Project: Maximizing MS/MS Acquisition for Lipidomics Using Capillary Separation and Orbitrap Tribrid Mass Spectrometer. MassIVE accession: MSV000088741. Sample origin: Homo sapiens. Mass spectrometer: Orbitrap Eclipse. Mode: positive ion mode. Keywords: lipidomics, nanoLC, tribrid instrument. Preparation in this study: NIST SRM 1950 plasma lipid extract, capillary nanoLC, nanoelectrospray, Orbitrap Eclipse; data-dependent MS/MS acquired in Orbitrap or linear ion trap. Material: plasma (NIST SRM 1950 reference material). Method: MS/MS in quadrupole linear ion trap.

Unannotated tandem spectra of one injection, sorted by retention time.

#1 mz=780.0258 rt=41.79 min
(597.5031, 1000)
(487.7771, 611)
(514.8541, 495)
(719.9130, 491)
(146.9691, 459)
(275.2891, 431)
(596.0290, 367)
(600.0400, 367)
(546.8200, 358)
(463.4320, 316)
(519.5571, 316)
(388.8010, 312)
(582.8840, 284)
(512.9280, 262)
(472.5410, 254)
(472.8980, 242)
(88.0341, 224)
(550.8051, 222)
(184.1460, 213)
(525.5580, 205)
(404.7740, 183)
(629.3701, 180)
(440.9050, 176)
(698.1560, 171)
(428.0030, 170)
(597.8360, 168)
(518.7300, 162)
(430.1420, 160)
(508.4310, 160)
(742.4131, 154)
(95.0011, 149)
(762.0101, 146)
(494.3270, 144)
(667.7260, 144)
(743.6040, 140)
(413.9450, 139)

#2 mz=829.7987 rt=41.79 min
(572.5770, 1000)
(571.5830, 784)
(525.5740, 309)
(524.5510, 307)
(570.6360, 191)
(523.5051, 106)
(95.1001, 60)
(225.1080, 59)
(109.0190, 52)
(273.2400, 43)
(226.2410, 39)
(81.0550, 36)
(272.3080, 34)
(83.0590, 28)
(71.0911, 27)
(355.0650, 25)
(97.1220, 24)
(111.1210, 22)
(299.0810, 22)
(184.1250, 21)
(121.0280, 21)

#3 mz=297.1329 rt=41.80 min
(227.0410, 1000)
(225.0350, 361)
(91.0230, 237)
(57.0310, 228)
(54.9670, 221)
(73.0861, 204)
(281.0220, 173)
(229.1010, 139)
(225.9600, 135)
(80.9940, 132)
(283.0530, 128)
(97.0090, 104)
(69.0690, 100)
(83.1170, 82)
(75.0301, 82)
(85.0770, 81)
(71.0681, 81)
(123.1620, 80)
(93.0450, 74)
(95.0510, 71)
(279.1810, 67)
(135.1540, 60)
(111.1480, 60)
(139.0221, 56)
(92.0551, 53)
(198.9771, 49)
(255.2610, 45)
(181.1550, 40)
(109.0040, 37)
(201.2140, 30)
(223.1851, 29)
(133.0820, 29)
(209.1441, 27)
(147.0421, 25)
(231.1041, 23)
(268.9991, 20)

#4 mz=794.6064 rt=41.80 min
(184.0580, 1000)
(523.5360, 177)
(537.5020, 133)
(551.6611, 71)
(509.5430, 62)
(613.5981, 47)
(185.0731, 41)
(95.0671, 28)
(239.1210, 26)

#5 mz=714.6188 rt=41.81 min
(369.2610, 1000)
(383.7191, 869)
(509.9400, 808)
(467.8990, 776)
(577.8900, 687)
(482.8910, 422)
(440.8330, 377)
(513.7631, 365)
(605.0471, 355)
(425.9270, 302)
(441.2760, 276)
(590.9401, 266)
(242.9790, 205)
(514.7141, 185)
(564.0890, 181)
(541.8870, 174)
(542.5520, 160)
(494.5890, 157)
(398.7520, 151)
(397.7840, 144)
(175.2010, 138)
(563.7590, 132)
(466.7981, 130)
(399.8740, 122)
(548.8550, 118)
(463.9620, 113)
(398.3600, 107)
(399.0731, 96)
(514.1790, 96)
(424.9550, 93)
(454.7910, 89)
(696.6151, 89)
(354.7361, 88)
(441.8251, 86)
(591.4030, 86)
(563.0681, 84)

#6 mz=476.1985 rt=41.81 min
(142.0750, 1000)
(372.1811, 789)
(298.0470, 592)
(240.9960, 575)
(227.0530, 499)
(149.0340, 499)
(167.1400, 472)
(297.1221, 457)
(88.0761, 409)
(242.0450, 402)
(224.9700, 362)
(228.1091, 347)
(222.0910, 316)
(239.1110, 312)
(150.0010, 307)
(226.0910, 306)
(224.0511, 304)
(302.1130, 293)
(239.9630, 282)
(371.4240, 272)
(221.0990, 260)
(223.0030, 251)
(300.1810, 248)
(300.9670, 244)
(299.7770, 233)
(299.0110, 226)
(296.0880, 225)
(201.9641, 223)
(168.0840, 208)
(443.2760, 200)
(412.4410, 193)
(345.1591, 174)
(378.7880, 167)
(83.0750, 166)
(151.0590, 165)
(81.0001, 160)

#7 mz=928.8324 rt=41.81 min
(928.8360, 1000)
(606.6410, 440)
(605.5190, 377)
(643.2131, 279)
(627.6121, 262)
(607.5770, 260)
(264.2910, 252)
(629.5171, 243)
(81.0470, 203)
(729.4510, 198)
(108.9990, 186)
(340.0890, 186)
(123.1451, 178)
(623.4691, 176)
(378.3571, 174)
(628.5390, 164)
(299.3310, 162)
(399.1051, 146)
(135.1131, 140)
(94.9801, 133)
(144.9681, 131)
(215.0520, 126)
(163.0181, 123)
(653.6631, 121)
(79.0490, 120)
(401.1670, 119)
(172.1621, 116)
(339.1700, 116)
(714.2231, 114)
(626.4960, 113)
(341.2870, 113)
(654.6771, 107)
(107.0580, 101)
(502.4490, 100)
(158.1750, 98)
(745.8820, 95)

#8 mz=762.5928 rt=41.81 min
(184.0090, 1000)
(185.0831, 239)
(186.1260, 113)
(762.6030, 102)
(86.0690, 38)
(125.0181, 25)

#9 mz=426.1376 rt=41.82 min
(355.7070, 1000)
(383.7010, 309)
(229.0110, 185)
(271.0400, 163)
(101.0141, 99)
(369.6550, 77)
(408.1291, 51)
(202.0300, 48)
(397.7310, 44)
(111.1180, 37)
(57.0681, 31)
(358.0041, 30)
(81.0331, 27)
(230.8060, 27)
(358.8811, 27)
(209.0040, 26)
(176.1141, 25)
(409.1541, 24)
(110.0660, 23)
(288.9441, 23)
(212.9440, 23)
(71.0411, 22)
(370.2561, 21)
(187.1630, 21)
(267.9590, 21)
(210.9701, 21)
(292.0860, 20)

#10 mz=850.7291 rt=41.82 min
(551.5130, 1000)
(550.5130, 928)
(577.5681, 825)
(579.6011, 509)
(576.5630, 473)
(578.5731, 415)
(605.6030, 325)
(549.5450, 288)
(604.6151, 210)
(95.1031, 180)
(575.5460, 125)
(81.1150, 107)
(109.0750, 105)
(184.0270, 101)
(83.0721, 98)
(97.0450, 83)
(123.0940, 68)
(239.2560, 60)
(121.1460, 59)
(135.1420, 55)
(603.6091, 49)
(85.0810, 46)
(111.1091, 45)
(71.0250, 42)
(237.1790, 39)
(96.0931, 39)
(311.1300, 38)
(552.5621, 37)
(151.1110, 36)
(238.2160, 30)
(110.1421, 29)
(136.1540, 28)
(565.3650, 28)
(81.9870, 27)
(122.1411, 26)
(576.0140, 26)

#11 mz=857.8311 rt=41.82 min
(575.5881, 1000)
(184.0031, 519)
(94.9911, 443)
(339.2621, 394)
(674.7450, 325)
(287.3350, 303)
(121.0431, 276)
(839.7281, 262)
(601.5961, 242)
(80.9950, 206)
(674.3850, 194)
(82.9701, 186)
(109.0211, 172)
(603.4661, 171)
(603.8320, 170)
(137.0180, 162)
(314.1081, 159)
(162.8540, 153)
(111.0661, 146)
(288.1991, 143)
(265.2040, 139)
(283.8600, 136)
(135.0680, 135)
(573.4140, 130)
(325.0380, 128)
(583.6850, 122)
(151.0910, 116)
(262.2280, 116)
(552.5670, 112)
(579.6570, 110)
(534.4941, 109)
(93.0801, 107)
(798.6960, 101)
(177.1620, 100)
(591.3611, 98)
(145.0030, 97)

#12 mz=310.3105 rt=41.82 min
(58.9870, 1000)
(97.0300, 543)
(69.0730, 407)
(149.0571, 369)
(95.1101, 350)
(60.0220, 303)
(111.0610, 297)
(123.1371, 284)
(265.2710, 249)
(293.0950, 222)
(135.1791, 208)
(107.0451, 203)
(139.0730, 199)
(85.1111, 181)
(121.0510, 178)
(123.9821, 169)
(109.0320, 159)
(233.2290, 152)
(292.1540, 147)
(151.0420, 138)
(275.1540, 128)
(191.1460, 126)
(99.9041, 121)
(184.2191, 120)
(165.0700, 115)
(163.0190, 111)
(219.0891, 110)
(181.1730, 98)
(268.1430, 94)
(153.1870, 94)
(205.8840, 93)
(129.1030, 93)
(228.2100, 92)
(70.9430, 91)
(114.1060, 90)
(264.2370, 90)

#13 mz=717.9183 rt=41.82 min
(512.8840, 1000)
(428.6940, 749)
(470.8100, 748)
(386.7760, 732)
(184.1140, 698)
(580.9520, 580)
(608.0700, 552)
(544.8950, 436)
(523.9290, 403)
(484.9850, 346)
(593.8710, 323)
(442.7180, 290)
(385.0851, 281)
(495.8380, 273)
(429.0930, 265)
(516.6680, 261)
(400.6950, 258)
(399.7300, 252)
(453.7340, 246)
(521.9360, 231)
(402.6741, 230)
(517.0930, 219)
(537.9750, 219)
(385.7070, 216)
(356.8521, 210)
(474.9021, 209)
(566.7921, 202)
(358.9510, 199)
(402.0070, 199)
(565.8960, 199)
(538.9110, 182)
(517.8651, 179)
(469.0401, 177)
(356.3931, 176)
(443.2560, 170)
(441.8231, 162)

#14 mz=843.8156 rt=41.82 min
(184.0161, 1000)
(526.2640, 190)
(716.5180, 186)
(694.2770, 172)
(571.4821, 170)
(146.9230, 165)
(825.7910, 148)
(578.6740, 141)
(242.9661, 140)
(319.0690, 139)
(546.3250, 134)
(739.3910, 125)
(495.3190, 124)
(570.5950, 122)
(826.3030, 117)
(822.4800, 115)
(533.4800, 113)
(234.9641, 112)
(797.7330, 107)
(83.0550, 99)
(753.0800, 99)
(145.0800, 98)
(587.5560, 97)
(205.1860, 95)
(109.0150, 94)
(548.6351, 93)
(177.0190, 92)
(782.4291, 92)
(269.9131, 90)
(254.9800, 89)
(132.9230, 88)
(601.4041, 88)
(196.2271, 86)
(102.0221, 86)
(561.4100, 85)
(429.3630, 84)

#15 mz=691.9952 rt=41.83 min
(370.4450, 1000)
(369.4341, 705)
(550.0071, 317)
(146.9880, 227)
(161.0480, 219)
(549.6710, 206)
(507.9400, 186)
(523.0470, 161)
(480.8281, 126)
(382.8730, 119)
(466.9891, 111)
(381.8701, 111)
(465.8850, 111)
(508.5110, 104)
(162.0750, 90)
(582.0280, 90)
(148.0730, 87)
(522.6940, 82)
(483.9110, 75)
(175.0631, 73)
(80.9690, 72)
(109.0170, 66)
(205.2270, 63)
(353.7941, 63)
(229.2640, 62)
(631.9221, 61)
(428.8400, 61)
(357.7951, 60)
(247.1820, 58)
(466.3330, 56)
(423.9351, 56)
(243.2691, 54)
(119.1550, 52)
(69.0640, 52)
(67.0591, 51)
(509.2760, 50)

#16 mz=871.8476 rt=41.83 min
(576.5651, 1000)
(574.5630, 982)
(95.0551, 726)
(109.1350, 583)
(81.0880, 382)
(183.9600, 370)
(599.6150, 348)
(137.0681, 347)
(597.6780, 292)
(600.5560, 291)
(598.7070, 277)
(573.4770, 264)
(457.8841, 257)
(575.4771, 253)
(573.1250, 245)
(600.8760, 238)
(311.3430, 226)
(148.8970, 222)
(177.1501, 205)
(578.8690, 192)
(116.8710, 181)
(628.5450, 179)
(779.8040, 179)
(688.4880, 176)
(598.3831, 174)
(572.1411, 174)
(550.4510, 174)
(547.6000, 172)
(85.0290, 170)
(381.3610, 165)
(575.9750, 154)
(554.9930, 153)
(615.7240, 152)
(558.4580, 151)
(693.5440, 149)
(551.8730, 148)

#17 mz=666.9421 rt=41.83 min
(369.3470, 1000)
(542.9871, 219)
(515.8150, 187)
(624.7730, 178)
(500.9240, 127)
(416.7200, 111)
(215.0430, 105)
(203.0510, 98)
(431.7500, 90)
(583.1020, 79)
(97.1280, 73)
(458.6810, 72)
(473.9770, 72)
(259.1930, 69)
(473.6570, 63)
(111.1180, 58)
(135.1031, 55)
(83.0860, 54)
(163.1400, 48)
(541.9590, 47)
(233.2440, 45)
(161.0831, 43)
(458.1320, 42)
(415.0721, 40)
(459.1820, 38)
(123.0100, 37)
(540.7600, 37)
(516.3580, 36)
(94.9270, 35)
(334.0231, 34)
(515.0311, 34)
(175.2000, 33)
(201.1520, 33)
(109.0901, 31)
(287.1020, 30)
(216.9740, 30)

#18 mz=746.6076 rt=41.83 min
(184.0891, 1000)
(74.0640, 211)
(286.2480, 201)
(605.5450, 73)
(185.1381, 65)
(622.6290, 48)
(514.7200, 29)
(185.8880, 25)
(703.4530, 21)

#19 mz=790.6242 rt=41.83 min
(184.0511, 1000)
(185.0790, 198)
(186.0130, 126)
(86.0490, 87)
(519.4581, 33)
(731.6140, 29)
(507.4581, 26)
(124.9151, 24)
(495.2321, 21)

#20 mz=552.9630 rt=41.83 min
(384.7140, 1000)
(426.7711, 596)
(468.8430, 380)
(356.7841, 303)
(510.8491, 147)
(240.0090, 41)
(222.0530, 35)
(221.0410, 34)
(223.0031, 34)
(356.0660, 25)
(239.1491, 23)
(299.9970, 22)
(426.1850, 20)

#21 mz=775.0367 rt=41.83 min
(315.3441, 1000)
(510.0210, 525)
(314.3000, 464)
(514.0100, 269)
(467.9290, 253)
(577.9670, 250)
(541.8200, 242)
(425.9171, 241)
(183.9610, 186)
(714.9700, 168)
(482.9390, 134)
(604.9040, 131)
(715.2850, 123)
(440.7031, 123)
(383.7140, 116)
(591.1120, 115)
(525.9100, 109)
(466.8680, 109)
(399.8250, 96)
(524.9400, 84)
(441.1760, 67)
(299.0780, 65)
(551.9351, 61)
(510.9810, 55)
(509.2761, 50)
(454.8461, 45)
(227.9510, 44)
(223.1010, 43)
(578.4820, 43)
(441.9010, 43)
(239.1241, 41)
(508.8380, 40)
(584.1340, 40)
(85.0790, 39)
(398.7401, 39)
(355.8411, 39)

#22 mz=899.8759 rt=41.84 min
(578.5730, 1000)
(577.5670, 537)
(600.5910, 273)
(626.5790, 232)
(203.2050, 215)
(88.1111, 204)
(95.0650, 192)
(339.3140, 178)
(313.2440, 169)
(81.0940, 146)
(599.5610, 141)
(269.2790, 128)
(602.5471, 119)
(119.0981, 113)
(314.2201, 105)
(91.0841, 104)
(109.1131, 103)
(340.3110, 96)
(204.1600, 92)
(83.1040, 89)
(133.1510, 89)
(105.1431, 88)
(287.2921, 84)
(135.1071, 71)
(288.2310, 66)
(265.2021, 64)
(625.6030, 64)
(97.1180, 61)
(601.5840, 60)
(85.0790, 60)
(189.1680, 59)
(270.2910, 58)
(131.1050, 55)
(93.0750, 53)
(123.0870, 53)
(161.1160, 51)

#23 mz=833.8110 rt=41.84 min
(833.8090, 1000)
(573.5610, 626)
(574.6180, 448)
(572.6170, 435)
(526.5120, 253)
(591.5811, 221)
(569.6251, 181)
(525.5231, 180)
(571.6310, 156)
(527.4891, 143)
(184.1200, 133)
(650.6541, 115)
(95.1070, 84)
(524.5601, 78)
(523.4791, 46)
(85.1021, 43)
(225.2500, 42)
(774.5750, 41)
(545.4720, 39)
(81.0150, 32)
(273.2330, 26)
(86.1100, 26)
(121.1090, 25)
(71.0120, 25)
(83.0960, 25)
(227.2171, 23)
(311.1320, 23)
(82.0450, 23)
(123.1331, 21)
(146.9381, 19)
(272.3191, 17)
(97.0740, 17)
(570.5210, 16)
(83.9610, 14)
(111.1000, 14)
(110.1470, 14)

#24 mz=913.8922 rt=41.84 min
(103.1261, 1000)
(85.0950, 913)
(86.0720, 388)
(570.6750, 228)
(618.5350, 195)
(109.1480, 156)
(633.2420, 124)
(573.5110, 118)
(82.9740, 115)
(657.9600, 111)
(103.9770, 90)
(663.6520, 89)
(91.0470, 86)
(604.4750, 86)
(337.1770, 82)
(386.3051, 77)
(175.1250, 72)
(96.9380, 72)
(497.8990, 72)
(455.2080, 71)
(530.8740, 64)
(814.3150, 64)
(527.8030, 64)
(771.9210, 63)
(702.7290, 62)
(597.9631, 61)
(746.7581, 60)
(360.0280, 60)
(350.2231, 60)
(481.3320, 55)
(677.6070, 55)
(456.8700, 54)
(100.0130, 53)
(283.8790, 52)
(357.0600, 52)
(346.9000, 52)

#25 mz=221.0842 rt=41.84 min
(148.9521, 1000)
(73.0260, 193)
(93.0540, 135)
(177.0681, 83)
(209.0130, 69)
(74.9301, 63)
(56.9870, 62)
(95.0930, 51)
(109.1070, 49)
(180.9361, 43)
(44.9150, 43)
(135.0601, 39)
(74.0460, 37)
(80.9700, 34)
(122.9871, 33)
(121.0490, 33)
(107.0960, 33)
(92.0510, 27)
(210.8911, 26)
(111.0730, 26)
(88.9881, 25)
(138.9861, 25)
(54.9251, 24)
(82.9590, 24)
(58.9650, 24)
(195.1430, 23)
(119.0531, 22)
(99.0210, 21)
(163.2030, 20)

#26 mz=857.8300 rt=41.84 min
(184.0330, 1000)
(576.5250, 692)
(575.4450, 453)
(561.4930, 309)
(80.9020, 301)
(83.0571, 287)
(135.1041, 281)
(340.0301, 274)
(109.0471, 216)
(337.4101, 206)
(251.1990, 200)
(675.3010, 193)
(148.9681, 185)
(575.8130, 176)
(800.0211, 172)
(571.4830, 162)
(94.9311, 159)
(355.3721, 159)
(701.7700, 158)
(658.7531, 156)
(603.9790, 153)
(602.6690, 151)
(731.0740, 147)
(312.3730, 146)
(782.2311, 145)
(406.3550, 145)
(405.4480, 144)
(786.3380, 140)
(236.8180, 139)
(840.7651, 139)
(703.0640, 139)
(339.2150, 137)
(528.1091, 131)
(601.4241, 127)
(110.0870, 126)
(403.3460, 126)

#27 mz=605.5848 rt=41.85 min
(346.3380, 1000)
(299.2900, 722)
(95.0960, 642)
(570.4921, 636)
(81.0240, 579)
(83.0400, 504)
(69.0510, 358)
(265.2950, 348)
(109.1480, 344)
(121.0601, 281)
(135.0940, 235)
(67.0060, 217)
(96.0840, 212)
(111.0260, 210)
(70.9730, 204)
(264.1691, 182)
(123.1000, 177)
(110.0070, 147)
(149.0260, 137)
(92.9850, 118)
(84.9661, 116)
(112.0791, 108)
(150.1121, 99)
(122.0241, 96)
(69.9830, 94)
(113.0011, 90)
(81.9640, 78)
(248.2290, 76)
(266.0700, 70)
(136.1661, 65)
(124.0530, 64)
(247.2210, 63)
(517.5630, 55)
(78.9971, 53)
(499.7501, 53)
(587.6180, 52)

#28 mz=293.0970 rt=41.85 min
(101.0140, 1000)
(123.0580, 941)
(149.0051, 364)
(196.8480, 168)
(233.2110, 114)
(94.9151, 113)
(109.0540, 111)
(56.9451, 104)
(71.0031, 87)
(121.0930, 78)
(68.9981, 73)
(137.0541, 73)
(160.9780, 72)
(163.0020, 71)
(205.1841, 70)
(58.9650, 69)
(106.9891, 68)
(180.9120, 60)
(153.0001, 58)
(85.0000, 58)
(235.1991, 57)
(111.0921, 56)
(105.0290, 56)
(139.1560, 54)
(54.9310, 54)
(133.1240, 54)
(275.1551, 51)
(135.1540, 49)
(237.1041, 46)
(193.1430, 43)
(199.0001, 42)
(195.0861, 35)
(84.1051, 35)
(208.9620, 35)
(142.9180, 31)
(67.0231, 30)

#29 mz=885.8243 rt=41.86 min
(74.0321, 1000)
(590.6180, 236)
(588.5651, 179)
(602.5391, 170)
(589.6021, 154)
(75.0120, 143)
(120.9991, 117)
(95.1120, 95)
(576.4160, 93)
(614.5980, 92)
(591.5770, 90)
(600.5421, 86)
(109.1020, 86)
(601.6440, 72)
(341.2530, 70)
(83.0220, 67)
(81.0620, 64)
(97.0830, 60)
(627.6221, 59)
(587.4620, 50)
(592.5301, 46)
(604.5560, 45)
(599.6400, 44)
(75.9790, 41)
(587.8940, 39)
(570.5031, 39)
(119.0350, 37)
(563.3860, 36)
(571.8770, 34)
(574.6620, 33)
(339.1950, 31)
(264.2111, 30)
(93.0691, 30)
(524.4951, 30)
(263.2981, 29)
(161.0270, 27)

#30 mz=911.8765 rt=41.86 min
(100.0670, 1000)
(102.1410, 412)
(615.5200, 163)
(589.5880, 121)
(101.0810, 106)
(601.5450, 102)
(83.0760, 101)
(85.1121, 90)
(613.5320, 69)
(109.0790, 59)
(95.0630, 56)
(625.6750, 51)
(599.4971, 47)
(617.6400, 46)
(627.7971, 46)
(97.0040, 44)
(135.1260, 41)
(81.1060, 37)
(173.1340, 30)
(894.8480, 27)
(608.7600, 25)
(615.9200, 25)
(263.2040, 24)
(639.5260, 24)
(93.0581, 21)
(201.1650, 20)
(603.6771, 20)

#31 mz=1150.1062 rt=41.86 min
(338.4070, 1000)
(570.5190, 240)
(303.1920, 218)
(83.0911, 165)
(523.4651, 165)
(961.8060, 153)
(135.0341, 145)
(423.1490, 138)
(95.0450, 134)
(741.5021, 118)
(834.9280, 113)
(240.2231, 104)
(111.0621, 99)
(801.6841, 93)
(765.4600, 91)
(354.8820, 86)
(197.8931, 86)
(695.6020, 79)
(163.1700, 75)
(539.2300, 71)
(1104.6121, 68)
(321.6790, 63)
(299.0000, 60)
(710.7131, 60)
(339.2040, 57)
(739.4410, 57)
(783.5870, 54)
(149.0281, 49)
(233.0670, 48)
(221.0100, 46)
(338.8080, 46)
(694.5450, 45)
(572.7790, 45)
(184.2321, 44)
(338.1021, 44)
(321.2730, 43)

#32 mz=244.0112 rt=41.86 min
(83.1161, 1000)
(54.9611, 864)
(73.0001, 219)
(159.8921, 169)
(226.1781, 65)
(188.0531, 60)
(112.0351, 58)
(216.0040, 56)
(56.9410, 55)
(95.0200, 45)
(141.8480, 43)
(120.9491, 37)
(161.9760, 37)
(114.0520, 37)
(109.0400, 36)
(170.0890, 34)
(198.2250, 33)
(163.1451, 32)
(157.9810, 32)
(132.0151, 31)
(128.0681, 28)
(130.0030, 27)
(174.0740, 26)
(95.9760, 25)
(96.9231, 24)
(141.1770, 23)
(184.2220, 22)
(84.9080, 22)
(133.0151, 21)
(93.0390, 21)
(123.1190, 21)
(136.0530, 21)
(58.0230, 20)
(67.0520, 20)

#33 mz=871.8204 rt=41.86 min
(573.5590, 1000)
(574.7150, 976)
(80.9550, 671)
(600.5490, 545)
(570.5220, 435)
(183.9111, 423)
(576.6760, 412)
(123.0710, 377)
(575.6071, 309)
(109.1311, 302)
(502.2670, 283)
(578.4990, 281)
(575.1290, 262)
(550.6510, 253)
(561.7770, 238)
(243.1001, 213)
(375.1561, 204)
(700.1860, 203)
(401.2720, 201)
(305.0740, 198)
(598.5551, 198)
(571.4440, 197)
(578.9871, 197)
(570.0650, 191)
(467.5670, 186)
(661.4330, 180)
(599.8990, 177)
(96.1010, 176)
(616.5360, 174)
(550.2690, 174)
(576.3720, 173)
(83.9061, 173)
(276.2540, 172)
(535.8600, 170)
(621.9590, 168)
(337.2830, 159)

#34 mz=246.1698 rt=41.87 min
(115.0770, 1000)
(246.1720, 518)
(68.9931, 500)
(161.9540, 303)
(111.0731, 186)
(54.9431, 115)
(96.9761, 90)
(82.9890, 89)
(228.0440, 88)
(73.0560, 78)
(131.8800, 70)
(160.1391, 63)
(86.1010, 58)
(183.2030, 57)
(135.8900, 55)
(217.9771, 50)
(150.9750, 50)
(210.8900, 49)
(99.9520, 47)
(95.1271, 44)
(172.2231, 44)
(112.0180, 44)
(187.0351, 44)
(100.9071, 43)
(167.8911, 43)
(231.0910, 42)
(87.0860, 41)
(188.1450, 39)
(122.1380, 37)
(115.8600, 37)
(57.9970, 36)
(144.0930, 34)
(118.9660, 33)
(172.9530, 30)
(129.1260, 29)
(203.2461, 29)

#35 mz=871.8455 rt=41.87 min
(576.5700, 1000)
(600.5681, 629)
(575.5480, 560)
(552.5690, 425)
(95.1260, 308)
(574.5070, 278)
(551.5681, 277)
(578.6340, 241)
(599.4960, 226)
(313.2870, 224)
(81.0430, 189)
(109.1330, 170)
(577.5770, 140)
(83.1160, 133)
(602.5491, 128)
(573.5001, 121)
(314.3250, 110)
(123.1390, 104)
(121.1350, 83)
(163.1110, 81)
(263.2151, 78)
(133.0850, 77)
(135.0741, 76)
(203.1900, 74)
(97.0700, 68)
(239.2290, 66)
(149.0770, 66)
(601.2560, 64)
(85.0790, 61)
(287.1810, 51)
(93.0360, 46)
(161.0870, 46)
(110.0680, 45)
(79.0300, 43)
(269.2780, 40)
(175.1330, 39)

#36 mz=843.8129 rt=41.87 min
(574.4540, 1000)
(184.1821, 841)
(294.8281, 675)
(684.4060, 528)
(239.1340, 501)
(572.4370, 469)
(547.2430, 419)
(109.0541, 413)
(547.6010, 411)
(548.3720, 401)
(225.1921, 392)
(95.0370, 382)
(548.6871, 373)
(760.7571, 337)
(221.2141, 302)
(577.8871, 287)
(549.5580, 275)
(545.4310, 273)
(693.8700, 264)
(167.0460, 263)
(555.2991, 249)
(810.6151, 248)
(80.9390, 242)
(261.1001, 241)
(572.8290, 234)
(208.0800, 233)
(589.9950, 231)
(521.2790, 219)
(652.4520, 217)
(694.3580, 215)
(662.5300, 205)
(607.3760, 205)
(550.5810, 202)
(136.1470, 193)
(201.0030, 193)
(508.4780, 192)

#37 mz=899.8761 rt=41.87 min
(602.6040, 1000)
(604.7030, 540)
(601.5010, 361)
(88.0431, 273)
(603.5831, 259)
(265.2231, 128)
(89.0990, 119)
(81.0651, 116)
(601.8890, 115)
(83.0070, 115)
(579.6460, 102)
(90.0760, 86)
(109.1050, 82)
(339.3231, 81)
(580.6030, 73)
(263.1080, 70)
(266.3290, 69)
(121.0710, 69)
(123.0720, 58)
(203.1590, 57)
(134.9660, 52)
(340.3730, 45)
(578.6910, 43)
(111.0751, 40)
(576.5891, 39)
(149.1260, 36)
(119.1190, 35)
(160.9910, 34)
(630.9440, 34)
(577.4341, 33)
(110.1290, 33)
(575.5361, 32)
(204.0020, 32)
(627.4700, 28)
(106.9860, 28)
(105.0880, 27)

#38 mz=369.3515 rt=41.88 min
(129.0141, 1000)
(111.0070, 759)
(285.0110, 553)
(146.9830, 528)
(101.0191, 473)
(91.0080, 345)
(73.0090, 296)
(357.7520, 292)
(71.1010, 237)
(355.0691, 201)
(56.9631, 161)
(300.9940, 151)
(149.0101, 141)
(166.9921, 103)
(148.0250, 77)
(268.9260, 59)
(83.0650, 57)
(169.0811, 54)
(54.9890, 52)
(109.0900, 52)
(150.9691, 50)
(162.1131, 49)
(81.1081, 45)
(149.9621, 44)
(136.1720, 43)
(135.0750, 43)
(161.0780, 38)
(95.0430, 37)
(96.1000, 36)
(299.1530, 35)
(110.0780, 34)
(163.0660, 33)
(167.9910, 29)
(133.0790, 28)
(298.7980, 28)
(283.0050, 27)

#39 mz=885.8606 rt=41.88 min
(74.0141, 1000)
(590.4500, 208)
(75.0031, 187)
(589.5331, 174)
(592.4971, 155)
(600.5700, 152)
(81.0650, 129)
(602.6090, 116)
(587.5230, 102)
(571.5540, 99)
(588.3911, 87)
(588.7040, 85)
(627.7311, 84)
(590.7950, 83)
(109.1251, 69)
(601.5051, 65)
(614.5580, 59)
(76.0290, 59)
(107.0980, 58)
(604.6080, 57)
(599.7970, 57)
(135.0880, 53)
(82.9350, 51)
(111.0650, 50)
(613.3890, 49)
(570.6580, 46)
(591.6050, 42)
(576.5400, 41)
(563.4770, 39)
(341.2350, 39)
(599.4641, 37)
(564.4670, 37)
(264.2271, 31)
(245.0741, 31)
(86.1150, 31)
(132.9680, 30)

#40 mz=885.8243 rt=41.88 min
(74.0161, 1000)
(264.2790, 515)
(586.6930, 253)
(585.2921, 85)
(83.0880, 80)
(587.3431, 78)
(183.9960, 67)
(82.0221, 62)
(121.1470, 60)
(236.1260, 57)
(509.5880, 53)
(866.8951, 51)
(110.9760, 49)
(602.4171, 46)
(611.4390, 45)
(107.1060, 43)
(571.5820, 42)
(848.7170, 41)
(604.5160, 41)
(601.4520, 40)
(167.1440, 36)
(97.0440, 35)
(364.3520, 35)
(597.4770, 35)
(820.8940, 35)
(200.0250, 34)
(116.9230, 33)
(149.9571, 33)
(333.1260, 33)
(570.1590, 32)
(488.2860, 31)
(568.5390, 31)
(317.0921, 31)
(599.4820, 30)
(524.6161, 29)
(271.2730, 29)
